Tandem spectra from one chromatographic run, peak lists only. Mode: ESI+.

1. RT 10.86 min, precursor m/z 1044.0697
++++, > 50 % at m/z 1044.071, 245.113.
+++, 20–50 % at m/z 827.422.
++, 5–20 % at m/z 1033.599, 933.528, 922.018, 921.522, 828.423, 638.348, 583.322, 455.265, 342.181, 246.116, 200.139, 70.065.
+, ≤ 5 % at m/z 922.523, 584.325, 148.062.

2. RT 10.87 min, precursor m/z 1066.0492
++++, > 50 % at m/z 1066.052.
++, 5–20 % at m/z 1044.031, 953.491, 360.191.
+, ≤ 5 % at m/z 1044.533, 1043.557, 979.525, 951.478, 930.506, 800.939, 799.399, 402.721, 361.187, 228.133, 226.117, 155.081, 126.056, 120.080.

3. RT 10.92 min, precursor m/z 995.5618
++++, > 50 % at m/z 987.550, 987.049, 986.549, 245.113.
+++, 20–50 % at m/z 988.052, 827.420, 583.323.
++, 5–20 % at m/z 865.506, 865.000, 864.501, 828.422, 751.428, 638.350, 373.173, 246.118, 211.143, 148.061, 70.065.

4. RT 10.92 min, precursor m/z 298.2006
++++, > 50 % at m/z 136.062.
++, 5–20 % at m/z 298.200, 144.065, 137.066, 119.035, 98.060.
+, ≤ 5 % at m/z 197.155, 119.084, 109.101, 99.063, 95.087, 81.070, 74.059, 71.012, 69.069, 61.010, 57.068, 56.048.

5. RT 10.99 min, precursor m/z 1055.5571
++++, > 50 % at m/z 1055.564.
+++, 20–50 % at m/z 1045.560, 942.007, 818.955, 538.302, 245.113, 70.064.
++, 5–20 % at m/z 941.009, 932.500, 849.397, 827.422, 755.417, 308.197, 229.114, 213.123, 209.091, 183.150, 86.096.

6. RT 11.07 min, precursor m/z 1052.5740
++++, > 50 % at m/z 1044.561, 1044.062, 827.424, 245.112.
+++, 20–50 % at m/z 1045.567, 1045.067, 583.319.
++, 5–20 % at m/z 1043.568, 1032.593, 933.525, 828.427, 639.359, 638.346, 519.287, 308.193, 246.119, 230.114, 70.065.

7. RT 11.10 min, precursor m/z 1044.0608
++++, > 50 % at m/z 1044.062, 245.113.
+++, 20–50 % at m/z 827.418.
++, 5–20 % at m/z 1032.591, 922.519, 922.015, 828.427, 638.349, 620.336, 583.322, 455.265, 355.160, 342.181, 246.117, 233.164, 217.134, 86.095, 70.064.

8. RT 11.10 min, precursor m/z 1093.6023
++++, > 50 % at m/z 1093.602, 926.486, 344.181.
+++, 20–50 % at m/z 583.327.
++, 5–20 % at m/z 1033.593, 1026.558, 928.499, 927.492, 472.240, 455.263, 427.271, 345.184, 308.194, 245.114, 227.104, 199.108, 120.081, 70.064.

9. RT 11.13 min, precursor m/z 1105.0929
++++, > 50 % at m/z 1105.091.
+++, 20–50 % at m/z 991.534, 344.183, 200.140.
++, 5–20 % at m/z 1095.109, 991.033, 990.529, 982.519, 927.498, 819.451, 754.370, 638.350, 583.324, 537.303, 409.241, 355.162, 228.132, 211.141.

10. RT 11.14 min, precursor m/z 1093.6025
++++, > 50 % at m/z 1093.605.
+++, 20–50 % at m/z 926.486, 344.182.
++, 5–20 % at m/z 1032.598, 928.492, 927.493, 639.350, 638.350, 584.325, 583.323, 345.184, 342.181, 229.119, 227.103, 199.107, 70.064.
+, ≤ 5 % at m/z 834.467, 454.227.

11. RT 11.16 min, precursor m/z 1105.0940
++++, > 50 % at m/z 1105.095.
++, 5–20 % at m/z 1095.612, 1095.112, 1094.603, 991.033, 990.537, 948.463, 819.449, 638.344, 584.323, 345.185, 344.181, 228.134, 227.103, 200.139.
+, ≤ 5 % at m/z 991.528, 409.243, 229.116.

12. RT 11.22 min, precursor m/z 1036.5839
++++, > 50 % at m/z 1036.584, 344.181.
+++, 20–50 % at m/z 927.489, 926.488, 345.184, 227.102.
++, 5–20 % at m/z 751.430, 638.347, 583.324, 472.241, 455.264, 342.183, 229.118, 228.106, 211.144, 199.108, 86.096, 70.064.

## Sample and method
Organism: Pseudomonas aeruginosa
Mass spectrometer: timsTOF Pro
Study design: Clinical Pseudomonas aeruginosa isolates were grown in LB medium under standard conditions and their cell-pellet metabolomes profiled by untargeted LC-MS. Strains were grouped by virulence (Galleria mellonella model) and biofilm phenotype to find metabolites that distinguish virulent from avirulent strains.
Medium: LB medium
Material: bacterial cell pellet
Strain: isolate ESP088
Extract: methanol
Method: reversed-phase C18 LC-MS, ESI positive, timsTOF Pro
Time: grown to OD600 about 2
Dataset: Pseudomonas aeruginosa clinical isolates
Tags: Pseudomonas aeruginosa
MassIVE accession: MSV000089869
